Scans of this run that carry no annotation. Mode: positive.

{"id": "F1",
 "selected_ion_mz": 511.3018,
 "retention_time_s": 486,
 "masses": [106.060, 143.863, 158.960, 161.023, 176.002, 177.092, 180.105, 208.881, 228.219, 236.155, 238.092, 246.100, 262.868, 263.152, 265.187, 266.064, 287.169, 310.852, 319.800, 375.271, 413.257, 428.264, 440.154, 454.331, 455.374, 456.977, 469.451, 509.384],
 "heights": [58, 54, 54, 62, 54, 58, 75, 54, 52, 56, 54, 73, 58, 57, 54, 100, 93, 58, 59, 56, 90, 56, 56, 65, 56, 65, 58, 56]}

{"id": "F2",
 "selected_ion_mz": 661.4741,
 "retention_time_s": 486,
 "masses": [133.063, 161.059, 179.070, 180.075, 181.086, 189.055, 207.064, 223.142, 225.076, 227.085, 247.128, 274.145, 292.156, 377.195, 489.315, 490.327, 549.336, 550.339, 599.445, 600.449, 601.443, 602.444, 603.470, 658.427, 658.501, 659.476, 659.492, 659.502],
 "heights": [15, 22, 21, 27, 12, 19, 54, 22, 100, 17, 17, 33, 12, 25, 36, 19, 30, 13, 13, 13, 49, 17, 14, 16, 16, 30, 31, 32]}

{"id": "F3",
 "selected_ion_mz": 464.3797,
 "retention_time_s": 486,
 "masses": [94.066, 95.098, 107.085, 121.104, 121.860, 125.058, 127.110, 134.100, 148.113, 149.100, 150.096, 160.877, 162.091, 167.104, 168.112, 176.108, 186.089, 193.135, 194.120, 204.106, 220.170, 223.130, 225.165, 240.111, 282.824, 348.180, 352.226, 408.290],
 "heights": [29, 27, 60, 26, 28, 27, 28, 56, 65, 29, 28, 26, 27, 54, 26, 100, 38, 26, 34, 53, 30, 27, 26, 27, 35, 27, 43, 86]}

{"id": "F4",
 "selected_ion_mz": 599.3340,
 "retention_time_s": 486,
 "masses": [123.116, 131.083, 133.928, 134.067, 169.054, 177.174, 204.994, 238.141, 239.060, 283.256, 308.698, 316.198, 331.175, 344.831, 377.178, 391.282, 393.287, 407.331, 443.392, 454.334, 474.527, 494.711, 496.878, 552.442, 562.416, 579.474, 583.299, 596.380],
 "heights": [44, 34, 45, 33, 31, 36, 37, 32, 44, 34, 32, 33, 32, 41, 36, 100, 31, 38, 34, 36, 37, 34, 42, 34, 43, 37, 37, 34]}

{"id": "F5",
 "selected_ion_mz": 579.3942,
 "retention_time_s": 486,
 "masses": [83.089, 103.085, 107.063, 122.099, 152.959, 171.096, 186.853, 197.090, 216.145, 249.103, 259.053, 316.095, 338.133, 353.101, 406.275, 409.164, 417.208, 464.307, 465.237, 466.243, 467.263, 468.261, 468.294, 521.308, 534.802, 535.328, 576.355, 577.374],
 "heights": [15, 16, 15, 32, 16, 15, 15, 14, 14, 15, 22, 15, 15, 22, 15, 22, 14, 16, 80, 20, 87, 19, 17, 19, 15, 18, 17, 100]}

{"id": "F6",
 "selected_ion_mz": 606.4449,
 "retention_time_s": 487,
 "masses": [121.102, 131.084, 148.114, 149.095, 152.101, 173.132, 188.145, 189.129, 190.128, 191.125, 216.138, 217.122, 230.151, 235.134, 258.149, 259.152, 276.159, 277.162, 304.154, 322.165, 323.164, 336.180, 337.180, 364.175, 382.183, 434.285, 494.314, 606.438],
 "heights": [14, 12, 13, 30, 11, 15, 16, 29, 31, 12, 18, 41, 16, 41, 72, 20, 100, 27, 15, 71, 12, 83, 14, 20, 16, 33, 14, 19]}

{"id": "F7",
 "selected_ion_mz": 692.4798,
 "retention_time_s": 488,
 "masses": [172.130, 182.082, 200.095, 211.059, 212.066, 228.083, 229.072, 238.144, 256.157, 257.162, 284.147, 302.162, 324.153, 339.144, 348.176, 368.283, 386.216, 390.264, 391.269, 408.203, 414.279, 498.343, 520.323, 580.341, 610.465, 632.447, 633.450, 634.471],
 "heights": [15, 41, 23, 40, 14, 44, 16, 17, 20, 13, 17, 13, 14, 13, 20, 28, 15, 19, 15, 23, 13, 31, 26, 23, 23, 100, 54, 14]}

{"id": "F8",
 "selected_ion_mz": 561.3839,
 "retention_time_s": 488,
 "masses": [147.120, 163.113, 184.885, 197.088, 237.112, 238.112, 250.103, 281.297, 282.279, 283.264, 289.100, 292.110, 310.323, 327.826, 337.168, 344.228, 353.735, 435.199, 446.275, 449.254, 451.291, 491.329, 501.369, 558.435, 559.363, 559.396, 559.500, 561.383],
 "heights": [10, 9, 13, 11, 35, 8, 8, 14, 8, 10, 8, 10, 11, 9, 9, 9, 9, 9, 9, 12, 11, 14, 8, 14, 10, 14, 10, 100]}

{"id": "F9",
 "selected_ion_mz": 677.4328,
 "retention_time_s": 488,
 "masses": [131.084, 161.097, 173.060, 175.074, 187.075, 189.091, 195.104, 205.090, 207.103, 215.074, 233.080, 239.082, 251.085, 261.077, 279.085, 280.099, 297.093, 313.171, 389.196, 449.216, 505.281, 561.343, 565.297, 617.402, 618.404, 674.479, 675.470, 677.423],
 "heights": [8, 9, 7, 14, 11, 9, 9, 9, 20, 8, 25, 10, 7, 12, 25, 13, 9, 8, 9, 11, 10, 8, 12, 27, 17, 9, 12, 100]}

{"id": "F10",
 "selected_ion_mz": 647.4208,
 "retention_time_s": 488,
 "masses": [129.987, 137.100, 151.118, 161.058, 227.104, 234.152, 235.135, 260.127, 263.126, 278.139, 281.139, 291.113, 324.139, 347.188, 415.254, 475.267, 494.418, 533.336, 535.290, 538.336, 539.358, 561.352, 570.991, 579.368, 587.385, 588.396, 645.450, 647.412],
 "heights": [13, 12, 12, 12, 17, 12, 67, 15, 38, 16, 37, 15, 15, 12, 19, 42, 12, 16, 16, 21, 14, 16, 12, 16, 38, 24, 28, 100]}

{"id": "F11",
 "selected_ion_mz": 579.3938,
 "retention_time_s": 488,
 "masses": [129.989, 158.959, 170.051, 187.051, 222.037, 229.169, 268.118, 279.147, 311.075, 337.098, 365.187, 371.179, 391.169, 393.144, 409.172, 414.249, 449.226, 451.225, 453.337, 461.301, 465.242, 466.248, 468.279, 510.708, 530.451, 531.226, 535.332, 577.367],
 "heights": [9, 11, 12, 13, 9, 11, 9, 11, 9, 15, 10, 12, 21, 12, 21, 9, 40, 9, 10, 10, 38, 14, 10, 10, 9, 10, 28, 100]}

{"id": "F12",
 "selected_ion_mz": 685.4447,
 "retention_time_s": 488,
 "masses": [135.080, 171.062, 172.071, 221.101, 223.005, 224.141, 226.945, 242.792, 245.819, 265.076, 269.149, 270.153, 271.157, 289.195, 347.166, 381.275, 391.307, 472.119, 477.309, 477.368, 478.316, 531.084, 556.357, 585.377, 643.754, 668.556, 677.789, 682.448],
 "heights": [28, 51, 29, 34, 28, 30, 33, 41, 30, 38, 46, 51, 29, 29, 28, 32, 32, 31, 100, 31, 65, 33, 35, 35, 36, 31, 29, 46]}

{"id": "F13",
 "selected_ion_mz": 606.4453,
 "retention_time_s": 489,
 "masses": [121.099, 148.112, 149.097, 172.112, 188.144, 189.126, 190.124, 216.142, 217.122, 218.126, 234.150, 235.134, 236.134, 258.149, 259.151, 276.159, 277.162, 294.168, 304.151, 322.161, 336.179, 337.177, 364.176, 434.292, 435.291, 494.304, 603.341, 606.437],
 "heights": [13, 13, 22, 15, 12, 37, 55, 12, 91, 19, 23, 30, 13, 60, 21, 100, 21, 13, 12, 36, 42, 13, 33, 13, 12, 15, 19, 26]}

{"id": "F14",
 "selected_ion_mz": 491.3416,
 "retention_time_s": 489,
 "masses": [95.954, 152.096, 165.092, 175.139, 189.159, 197.113, 211.153, 215.794, 227.134, 241.006, 267.093, 306.874, 318.784, 318.806, 327.059, 351.321, 368.756, 379.209, 380.226, 409.784, 413.269, 434.257, 447.310, 454.295, 488.321, 488.519, 489.322, 489.430],
 "heights": [22, 29, 27, 24, 23, 22, 25, 23, 23, 29, 30, 23, 24, 27, 22, 22, 23, 100, 26, 28, 24, 29, 23, 26, 26, 27, 23, 25]}

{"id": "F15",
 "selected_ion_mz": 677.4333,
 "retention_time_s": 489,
 "masses": [161.097, 187.075, 189.090, 193.086, 215.070, 219.064, 233.081, 235.096, 236.096, 243.062, 251.087, 261.075, 261.115, 279.085, 280.088, 289.137, 335.150, 353.161, 505.278, 561.338, 565.295, 566.308, 617.398, 618.404, 619.408, 674.450, 674.464, 675.468],
 "heights": [21, 46, 66, 29, 30, 22, 59, 35, 25, 36, 25, 36, 21, 88, 29, 31, 22, 30, 77, 57, 25, 22, 100, 33, 25, 34, 24, 22]}

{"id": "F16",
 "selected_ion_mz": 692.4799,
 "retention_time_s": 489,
 "masses": [109.086, 155.071, 182.080, 195.952, 210.153, 228.092, 229.079, 284.146, 295.217, 320.177, 348.168, 367.134, 390.263, 409.200, 450.289, 451.263, 451.289, 498.341, 520.328, 580.351, 610.470, 611.473, 630.841, 632.449, 633.454, 634.454, 689.513, 692.470],
 "heights": [11, 11, 21, 11, 10, 10, 11, 11, 13, 10, 11, 16, 14, 14, 29, 12, 13, 16, 20, 29, 34, 21, 10, 49, 39, 17, 10, 100]}

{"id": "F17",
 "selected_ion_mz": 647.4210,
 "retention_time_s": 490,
 "masses": [109.107, 111.114, 132.080, 175.031, 184.890, 203.105, 208.104, 235.134, 239.094, 263.131, 278.139, 280.158, 281.141, 282.107, 326.221, 337.233, 347.177, 372.253, 380.211, 537.326, 538.335, 588.384, 589.395, 602.335, 630.776, 645.459, 645.496, 647.413],
 "heights": [26, 27, 25, 24, 26, 25, 23, 81, 23, 37, 36, 23, 35, 23, 24, 24, 34, 24, 37, 23, 27, 30, 25, 26, 23, 25, 25, 100]}

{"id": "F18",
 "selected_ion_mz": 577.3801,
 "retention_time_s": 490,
 "masses": [99.893, 151.060, 159.117, 184.031, 192.102, 233.136, 238.912, 247.137, 255.069, 259.056, 277.145, 315.114, 337.098, 393.163, 393.203, 394.162, 423.208, 449.225, 450.225, 465.207, 465.245, 478.136, 505.290, 506.275, 535.394, 574.405, 575.141, 575.409],
 "heights": [24, 27, 23, 25, 21, 25, 21, 21, 23, 27, 21, 25, 65, 84, 36, 22, 20, 96, 36, 28, 57, 21, 100, 37, 22, 32, 21, 26]}

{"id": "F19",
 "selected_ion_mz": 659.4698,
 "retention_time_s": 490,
 "masses": [133.063, 161.060, 179.070, 207.064, 223.143, 225.075, 269.150, 333.140, 334.128, 335.209, 335.261, 353.203, 357.245, 377.188, 417.277, 445.263, 465.332, 487.314, 489.321, 547.343, 548.340, 549.335, 577.456, 599.440, 600.444, 601.440, 602.445, 659.460],
 "heights": [12, 25, 20, 21, 35, 88, 31, 18, 12, 14, 11, 17, 12, 12, 15, 13, 24, 11, 30, 18, 13, 14, 18, 38, 22, 31, 16, 100]}

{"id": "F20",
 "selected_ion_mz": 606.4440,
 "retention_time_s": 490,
 "masses": [121.100, 148.116, 172.111, 189.125, 190.123, 191.130, 216.136, 217.123, 234.148, 235.133, 245.117, 252.122, 258.150, 259.150, 276.159, 277.163, 281.100, 294.169, 322.162, 336.178, 337.183, 364.177, 364.246, 365.243, 382.182, 434.287, 494.311, 606.435],
 "heights": [10, 10, 13, 28, 30, 16, 11, 50, 16, 42, 10, 17, 63, 14, 97, 29, 10, 10, 38, 34, 11, 24, 35, 10, 14, 27, 43, 100]}

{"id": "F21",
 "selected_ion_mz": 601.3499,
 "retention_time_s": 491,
 "masses": [62.040, 87.013, 98.989, 121.101, 129.989, 153.057, 154.064, 171.068, 189.134, 190.127, 217.113, 220.131, 227.954, 231.147, 248.124, 251.149, 267.968, 276.160, 285.343, 291.114, 336.190, 364.250, 365.223, 494.302, 597.619, 598.401, 599.324, 599.387],
 "heights": [44, 43, 33, 95, 34, 36, 42, 43, 43, 47, 57, 33, 44, 36, 34, 34, 50, 76, 43, 36, 57, 38, 39, 42, 41, 54, 100, 34]}

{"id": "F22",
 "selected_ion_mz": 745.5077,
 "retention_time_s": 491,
 "masses": [191.069, 205.084, 205.174, 249.158, 251.092, 252.093, 277.152, 295.166, 311.122, 332.225, 379.220, 380.224, 408.293, 439.250, 491.348, 513.324, 621.488, 625.465, 663.492, 664.505, 678.429, 685.476, 686.474, 687.478, 693.349, 693.361, 709.381, 745.498],
 "heights": [11, 15, 10, 26, 45, 14, 21, 33, 10, 13, 46, 10, 11, 10, 37, 12, 10, 11, 26, 14, 11, 53, 36, 16, 13, 12, 53, 100]}

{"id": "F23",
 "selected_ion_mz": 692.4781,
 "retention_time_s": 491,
 "masses": [66.042, 109.099, 148.095, 193.855, 207.061, 211.046, 218.151, 238.138, 250.141, 252.096, 252.137, 282.151, 287.151, 341.214, 353.222, 360.210, 360.324, 377.266, 404.321, 408.477, 415.940, 449.203, 583.895, 593.272, 688.767, 689.514, 690.507, 690.544],
 "heights": [19, 16, 18, 19, 15, 15, 17, 16, 16, 15, 15, 16, 16, 16, 15, 23, 33, 15, 23, 19, 19, 15, 16, 16, 16, 100, 81, 34]}

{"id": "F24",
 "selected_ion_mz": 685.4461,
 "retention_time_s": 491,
 "masses": [88.863, 129.991, 133.082, 165.092, 177.092, 191.107, 196.111, 214.122, 223.140, 225.081, 260.890, 267.018, 284.161, 285.114, 299.065, 307.211, 324.993, 326.980, 329.179, 343.003, 359.042, 371.221, 385.235, 560.374, 581.267, 682.469, 683.407, 683.518],
 "heights": [58, 58, 55, 64, 60, 72, 62, 65, 100, 65, 55, 64, 59, 61, 65, 55, 61, 58, 66, 62, 58, 59, 58, 55, 65, 75, 73, 61]}

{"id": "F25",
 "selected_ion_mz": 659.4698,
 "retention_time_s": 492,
 "masses": [133.066, 139.122, 179.071, 207.066, 223.143, 225.077, 226.077, 234.109, 243.087, 269.150, 270.150, 353.206, 381.272, 386.229, 417.275, 443.324, 465.326, 466.333, 487.315, 546.379, 549.336, 577.452, 578.459, 599.438, 600.436, 601.441, 657.444, 659.460],
 "heights": [14, 22, 23, 28, 87, 33, 21, 15, 22, 74, 15, 23, 22, 16, 15, 28, 28, 14, 40, 24, 29, 26, 21, 100, 61, 41, 18, 97]}

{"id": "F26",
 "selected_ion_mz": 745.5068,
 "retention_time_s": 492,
 "masses": [165.141, 209.128, 249.159, 251.091, 252.097, 260.127, 278.144, 295.164, 361.293, 379.224, 491.350, 492.351, 513.318, 529.356, 530.366, 573.341, 625.466, 626.460, 633.382, 663.488, 664.481, 685.479, 686.478, 687.503, 688.488, 693.309, 709.386, 742.518],
 "heights": [34, 31, 63, 69, 37, 27, 29, 34, 28, 68, 85, 36, 37, 41, 28, 32, 31, 35, 26, 33, 50, 100, 62, 31, 32, 27, 49, 40]}

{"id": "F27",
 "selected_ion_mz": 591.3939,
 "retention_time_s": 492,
 "masses": [137.056, 147.047, 165.053, 175.038, 193.047, 194.052, 205.086, 206.889, 211.061, 212.063, 213.078, 229.065, 267.114, 285.130, 289.102, 307.115, 367.136, 419.238, 423.196, 438.260, 479.260, 480.264, 481.267, 531.370, 532.362, 533.375, 589.337, 591.385],
 "heights": [4, 3, 4, 5, 10, 3, 3, 3, 13, 4, 4, 4, 6, 4, 4, 5, 4, 8, 4, 3, 27, 8, 4, 6, 5, 4, 4, 100]}

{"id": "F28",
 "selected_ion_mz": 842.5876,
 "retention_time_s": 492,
 "masses": [124.114, 195.799, 279.091, 282.154, 286.137, 300.161, 301.167, 318.172, 319.167, 328.150, 346.165, 347.172, 364.179, 408.251, 415.205, 498.273, 501.306, 503.420, 507.389, 509.312, 604.449, 670.426, 734.512, 782.545, 783.534, 784.541, 840.548, 842.576],
 "heights": [19, 18, 18, 25, 18, 48, 36, 53, 24, 25, 44, 32, 48, 19, 26, 37, 20, 31, 22, 19, 19, 21, 22, 32, 33, 19, 25, 100]}

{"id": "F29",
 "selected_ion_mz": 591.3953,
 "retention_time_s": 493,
 "masses": [139.077, 147.043, 149.058, 151.042, 165.054, 175.039, 193.049, 211.060, 213.076, 229.069, 267.123, 285.132, 307.112, 309.139, 405.184, 406.189, 419.237, 423.196, 479.260, 480.264, 481.274, 482.283, 531.363, 533.365, 535.326, 536.323, 537.338, 591.386],
 "heights": [2, 5, 7, 2, 5, 6, 7, 10, 3, 6, 4, 4, 3, 2, 3, 2, 6, 3, 31, 9, 9, 2, 6, 3, 5, 3, 2, 100]}

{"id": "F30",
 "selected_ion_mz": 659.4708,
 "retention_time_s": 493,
 "masses": [139.117, 161.061, 165.054, 207.064, 223.145, 225.077, 269.152, 307.198, 353.205, 357.266, 377.201, 434.253, 435.262, 443.310, 466.335, 467.335, 487.314, 489.310, 495.280, 546.379, 547.336, 549.337, 550.352, 591.393, 593.396, 599.436, 601.450, 659.465],
 "heights": [18, 31, 20, 30, 51, 100, 18, 16, 22, 20, 16, 23, 24, 15, 20, 14, 24, 23, 16, 33, 15, 20, 14, 24, 21, 23, 15, 51]}

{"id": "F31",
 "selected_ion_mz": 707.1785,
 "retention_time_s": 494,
 "masses": [108.087, 193.118, 224.064, 227.038, 250.109, 271.105, 281.051, 283.052, 285.012, 287.011, 292.079, 299.056, 321.204, 338.840, 356.066, 357.060, 358.070, 359.074, 363.030, 419.291, 442.378, 509.231, 521.323, 578.439, 586.466, 595.346, 621.409, 705.464],
 "heights": [51, 39, 78, 61, 42, 41, 100, 44, 52, 53, 39, 43, 43, 38, 81, 62, 54, 47, 40, 39, 45, 64, 39, 40, 38, 46, 44, 94]}

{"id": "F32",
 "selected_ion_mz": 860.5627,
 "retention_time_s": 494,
 "masses": [163.111, 173.065, 197.096, 228.108, 286.179, 298.183, 304.161, 309.134, 314.177, 321.133, 326.187, 332.189, 342.177, 343.196, 354.168, 360.172, 378.190, 415.173, 471.236, 472.243, 527.300, 528.297, 529.309, 798.514, 799.552, 800.527, 801.534, 858.530],
 "heights": [51, 25, 25, 23, 42, 34, 34, 36, 85, 26, 32, 76, 26, 23, 28, 32, 25, 100, 62, 31, 72, 28, 23, 27, 24, 52, 28, 83]}

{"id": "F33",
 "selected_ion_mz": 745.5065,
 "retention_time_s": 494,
 "masses": [133.068, 145.107, 159.104, 195.115, 233.170, 239.091, 244.140, 245.173, 251.095, 293.172, 318.271, 319.177, 339.217, 430.970, 460.293, 464.234, 478.288, 491.335, 598.907, 625.459, 663.484, 677.404, 679.439, 685.466, 688.505, 708.446, 709.385, 745.514],
 "heights": [23, 22, 29, 25, 22, 22, 24, 22, 37, 23, 27, 25, 23, 25, 22, 29, 22, 22, 23, 30, 42, 22, 24, 38, 32, 24, 100, 41]}

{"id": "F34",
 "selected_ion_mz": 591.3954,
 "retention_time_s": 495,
 "masses": [121.066, 123.081, 139.077, 147.047, 149.058, 151.035, 153.053, 165.054, 167.071, 185.082, 193.052, 195.066, 211.060, 213.075, 214.081, 229.071, 309.130, 367.137, 369.154, 421.257, 423.194, 479.261, 480.268, 481.277, 482.279, 531.364, 533.379, 535.319],
 "heights": [17, 14, 47, 19, 20, 11, 17, 21, 31, 29, 34, 28, 31, 63, 12, 19, 14, 11, 11, 10, 20, 100, 23, 49, 22, 24, 16, 23]}

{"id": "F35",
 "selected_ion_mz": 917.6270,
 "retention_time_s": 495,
 "masses": [107.050, 149.060, 163.112, 205.120, 219.172, 267.125, 415.175, 416.177, 417.179, 471.236, 472.240, 473.247, 527.299, 528.302, 529.304, 563.228, 564.233, 581.241, 582.237, 583.367, 619.292, 620.293, 637.302, 639.430, 675.353, 676.350, 731.417, 732.413],
 "heights": [8, 10, 32, 6, 21, 9, 100, 23, 7, 69, 25, 5, 70, 24, 7, 22, 9, 24, 6, 7, 9, 8, 8, 6, 13, 9, 9, 7]}

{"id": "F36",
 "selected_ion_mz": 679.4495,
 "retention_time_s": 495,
 "masses": [129.072, 165.090, 177.090, 187.072, 193.086, 194.085, 211.093, 221.082, 233.081, 237.076, 238.076, 239.091, 240.096, 243.065, 251.096, 257.103, 261.075, 279.085, 297.094, 305.173, 322.317, 505.271, 507.294, 617.404, 618.410, 619.417, 677.425, 679.448],
 "heights": [10, 19, 17, 13, 40, 10, 20, 30, 17, 38, 20, 100, 14, 10, 11, 18, 15, 29, 13, 12, 10, 18, 14, 22, 12, 12, 42, 67]}

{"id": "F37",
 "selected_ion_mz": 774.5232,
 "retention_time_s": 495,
 "masses": [153.094, 231.101, 249.113, 259.096, 260.165, 277.107, 278.108, 288.160, 295.115, 296.124, 306.171, 316.148, 328.151, 334.165, 335.175, 352.176, 374.162, 430.214, 490.242, 602.368, 603.373, 662.390, 696.494, 712.467, 714.488, 715.498, 717.450, 772.496],
 "heights": [17, 25, 21, 16, 36, 34, 15, 41, 44, 16, 24, 15, 15, 100, 16, 15, 22, 15, 19, 18, 15, 19, 17, 17, 60, 38, 19, 63]}

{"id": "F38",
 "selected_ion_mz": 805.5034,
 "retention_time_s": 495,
 "masses": [107.050, 149.059, 163.111, 164.109, 205.115, 219.178, 245.154, 347.114, 365.195, 415.175, 416.178, 417.174, 447.180, 448.216, 471.236, 472.241, 527.298, 528.301, 545.370, 633.357, 634.349, 645.417, 675.351, 745.475, 746.487, 748.276, 803.527, 805.511],
 "heights": [36, 47, 100, 36, 17, 22, 22, 16, 17, 45, 31, 17, 19, 16, 68, 30, 53, 23, 19, 16, 24, 24, 16, 20, 21, 15, 36, 71]}

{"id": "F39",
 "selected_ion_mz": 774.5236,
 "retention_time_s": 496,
 "masses": [213.083, 231.100, 242.157, 259.093, 260.165, 270.148, 277.103, 286.138, 288.157, 295.116, 306.166, 334.165, 389.193, 430.220, 488.225, 490.241, 542.353, 600.353, 602.361, 662.383, 696.505, 712.472, 713.482, 714.489, 715.489, 717.449, 718.445, 772.496],
 "heights": [25, 24, 26, 27, 87, 23, 86, 22, 63, 36, 51, 77, 22, 32, 21, 33, 30, 26, 66, 31, 22, 25, 23, 100, 30, 22, 21, 91]}

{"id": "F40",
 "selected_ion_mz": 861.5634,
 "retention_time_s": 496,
 "masses": [149.059, 163.111, 219.170, 267.121, 268.169, 275.123, 286.181, 303.122, 314.174, 316.188, 321.133, 332.185, 333.194, 360.181, 378.189, 379.195, 415.176, 416.177, 471.233, 472.242, 527.298, 528.296, 563.210, 740.519, 800.530, 858.534, 859.543, 861.553],
 "heights": [22, 60, 27, 23, 19, 17, 20, 22, 28, 28, 42, 18, 15, 35, 15, 19, 75, 37, 55, 20, 37, 18, 23, 21, 40, 23, 42, 100]}

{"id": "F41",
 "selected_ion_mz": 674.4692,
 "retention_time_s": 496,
 "masses": [124.045, 153.056, 165.091, 171.064, 193.086, 202.122, 207.133, 220.135, 230.112, 237.077, 239.092, 276.118, 279.157, 294.133, 335.219, 361.230, 362.226, 365.202, 390.183, 391.283, 392.281, 421.257, 422.258, 477.320, 478.318, 614.450, 617.400, 672.459],
 "heights": [14, 17, 18, 25, 21, 20, 18, 15, 20, 39, 24, 15, 18, 100, 83, 34, 15, 18, 15, 35, 30, 70, 21, 44, 21, 19, 21, 22]}

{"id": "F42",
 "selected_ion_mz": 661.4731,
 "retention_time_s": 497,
 "masses": [147.124, 167.072, 179.071, 207.064, 213.074, 225.076, 226.075, 269.142, 337.191, 357.245, 369.295, 377.191, 437.221, 465.340, 490.309, 495.261, 546.378, 548.377, 549.341, 550.350, 551.317, 578.456, 593.400, 600.445, 601.436, 603.459, 658.500, 659.488],
 "heights": [11, 12, 14, 35, 13, 100, 14, 11, 14, 12, 10, 22, 11, 10, 12, 14, 11, 11, 17, 14, 23, 11, 10, 16, 13, 12, 30, 26]}

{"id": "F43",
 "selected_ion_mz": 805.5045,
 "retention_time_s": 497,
 "masses": [108.089, 120.078, 167.123, 184.128, 200.145, 219.101, 219.160, 257.136, 261.103, 267.129, 287.090, 299.207, 385.279, 448.953, 452.778, 471.230, 627.721, 633.352, 634.354, 644.409, 676.341, 693.422, 745.481, 746.505, 786.285, 803.467, 803.532, 805.503],
 "heights": [26, 28, 24, 25, 24, 24, 26, 24, 24, 42, 34, 25, 23, 28, 24, 34, 23, 55, 36, 30, 27, 25, 68, 27, 27, 25, 26, 100]}

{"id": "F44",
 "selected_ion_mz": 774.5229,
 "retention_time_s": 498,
 "masses": [231.102, 242.149, 249.111, 260.162, 268.127, 270.151, 271.152, 277.103, 288.156, 295.121, 306.167, 307.167, 316.157, 332.148, 334.163, 335.167, 352.178, 519.292, 542.340, 600.347, 602.366, 603.370, 654.483, 714.486, 715.495, 716.490, 719.474, 772.493],
 "heights": [24, 41, 32, 35, 20, 26, 27, 62, 100, 45, 36, 21, 22, 34, 62, 30, 28, 22, 30, 24, 52, 27, 29, 60, 50, 26, 24, 80]}

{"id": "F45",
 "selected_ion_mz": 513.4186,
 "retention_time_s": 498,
 "masses": [72.100, 133.091, 135.121, 149.065, 151.138, 161.164, 171.821, 181.041, 186.062, 186.119, 187.152, 197.121, 233.166, 237.858, 241.871, 252.077, 272.207, 322.021, 397.802, 431.143, 439.995, 448.392, 454.838, 469.117, 477.109, 490.222, 510.349, 511.386],
 "heights": [35, 39, 33, 40, 35, 35, 41, 35, 34, 40, 41, 44, 38, 34, 34, 38, 44, 43, 48, 50, 42, 36, 36, 38, 42, 38, 40, 100]}

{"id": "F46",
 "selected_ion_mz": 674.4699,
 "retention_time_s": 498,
 "masses": [107.977, 164.105, 207.146, 208.136, 221.154, 249.129, 262.116, 276.124, 293.172, 294.134, 294.171, 295.140, 321.302, 335.218, 336.225, 338.339, 339.343, 361.235, 391.276, 392.292, 421.257, 422.255, 477.318, 605.408, 614.437, 630.367, 671.435, 672.458],
 "heights": [17, 17, 20, 22, 17, 18, 17, 22, 24, 80, 30, 17, 20, 100, 28, 44, 25, 45, 43, 45, 66, 43, 20, 17, 18, 21, 26, 20]}

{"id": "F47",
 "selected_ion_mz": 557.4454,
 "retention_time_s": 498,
 "masses": [117.090, 154.054, 158.969, 167.069, 174.129, 183.109, 221.088, 236.148, 252.093, 296.089, 302.701, 328.309, 374.364, 385.294, 388.207, 391.311, 396.224, 423.495, 445.380, 461.377, 553.477, 554.367, 554.466, 555.368, 555.387, 555.417, 555.452, 557.440],
 "heights": [6, 6, 6, 7, 5, 5, 5, 6, 6, 7, 6, 6, 6, 5, 6, 6, 7, 5, 8, 6, 9, 8, 5, 6, 6, 9, 10, 100]}

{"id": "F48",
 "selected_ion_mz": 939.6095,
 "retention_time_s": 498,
 "masses": [117.090, 174.129, 182.049, 228.158, 251.091, 273.168, 307.143, 319.177, 347.192, 372.875, 380.201, 402.181, 430.978, 469.290, 488.237, 499.787, 500.196, 501.265, 560.302, 574.863, 635.925, 639.456, 747.464, 779.518, 881.620, 935.677, 937.578, 937.623],
 "heights": [39, 33, 34, 33, 33, 33, 42, 39, 40, 33, 33, 33, 35, 33, 35, 39, 35, 36, 36, 34, 36, 41, 33, 33, 33, 36, 46, 100]}

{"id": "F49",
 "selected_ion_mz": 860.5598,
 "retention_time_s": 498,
 "masses": [213.092, 268.169, 296.169, 303.123, 312.154, 314.173, 315.176, 321.132, 324.161, 332.186, 333.148, 342.168, 360.181, 365.167, 415.180, 434.238, 443.275, 456.226, 545.314, 568.355, 593.393, 628.383, 689.392, 798.505, 800.518, 801.523, 858.528, 860.549],
 "heights": [9, 14, 16, 10, 8, 12, 9, 9, 10, 7, 7, 10, 9, 7, 7, 8, 9, 8, 7, 12, 7, 7, 8, 7, 23, 11, 18, 100]}

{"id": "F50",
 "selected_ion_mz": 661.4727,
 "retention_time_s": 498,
 "masses": [139.118, 181.093, 207.066, 225.076, 226.080, 245.129, 277.214, 311.125, 357.249, 377.189, 378.229, 383.142, 434.249, 437.206, 490.315, 495.258, 537.349, 582.188, 584.562, 592.389, 593.400, 594.415, 599.458, 603.434, 657.924, 658.505, 659.460, 659.495],
 "heights": [19, 28, 38, 100, 19, 23, 20, 19, 23, 36, 20, 26, 25, 24, 25, 27, 21, 23, 21, 29, 27, 25, 20, 21, 21, 45, 28, 30]}

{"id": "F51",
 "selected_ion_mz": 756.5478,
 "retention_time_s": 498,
 "masses": [180.097, 205.088, 229.124, 246.151, 249.115, 251.085, 274.143, 277.102, 292.153, 295.112, 302.138, 303.142, 320.149, 321.150, 472.265, 473.254, 482.311, 543.255, 544.247, 584.385, 585.400, 644.403, 646.402, 691.432, 692.461, 696.512, 712.374, 754.530],
 "heights": [34, 26, 28, 36, 25, 29, 33, 31, 28, 31, 35, 27, 50, 33, 65, 50, 35, 37, 28, 100, 37, 34, 24, 46, 40, 60, 28, 39]}

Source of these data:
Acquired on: maXis
Run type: standard
Dose: 10 µM
Extract: methanol
Project: NIH Pharmacologically Active Library
MassIVE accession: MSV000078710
